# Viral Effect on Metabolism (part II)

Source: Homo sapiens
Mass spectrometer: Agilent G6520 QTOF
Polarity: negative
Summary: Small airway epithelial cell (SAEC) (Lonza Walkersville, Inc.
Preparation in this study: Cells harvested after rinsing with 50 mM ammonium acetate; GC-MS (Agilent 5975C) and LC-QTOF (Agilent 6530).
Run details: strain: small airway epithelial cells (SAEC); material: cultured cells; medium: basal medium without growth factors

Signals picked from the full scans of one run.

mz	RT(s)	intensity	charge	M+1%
194.986	1889	1.0e3	-	-
269.043	1889	9.6e2	-	-
248.046	1890	1.7e3	-	-
183.006	1890	1.0e3	-	-
280.982	1891	2.6e3	-	-
232.997	1891	1.1e3	-	-
286.102	1893	1.8e3	-	-
434.290	1893	1.0e3	-	-
250.978	1894	9.6e2	-	-
234.049	1895	1.3e3	-	-
194.982	1895	1.1e3	-	-
127.002	1895	1.0e3	-	-
984.994	1895	9.9e2	-	-
419.236	1895	9.1e2	-	-
956.974	1895	9.0e2	-	-
691.975	1896	8.8e2	-	-
254.021	1897	1.0e3	-	-
262.075	1898	1.4e3	-	-
183.008	1899	1.1e3	-	-
174.059	1901	1.8e3	-	-
248.053	1902	1.4e3	-	-
269.247	1902	1.1e3	-	-
352.034	1902	1.0e3	-	-
448.258	1902	9.4e2	-	-
194.936	1904	1.4e3	-	-
287.099	1904	8.9e2	-	-
580.962	1905	9.1e2	-	-
263.044	1906	1.8e3	-	-
344.987	1906	1.2e3	-	-
271.022	1906	1.2e3	-	-
447.272	1907	1.4e3	-	-
365.108	1907	1.3e3	-	-
288.911	1907	1.1e3	-	-
263.102	1908	1.0e3	-	-
365.263	1909	1.3e3	-	-
286.045	1909	8.8e2	-	-
341.031	1911	1.3e3	-	-
191.020	1911	9.0e2	-	-
327.015	1912	1.9e3	-	-
269.244	1912	1.1e3	-	-
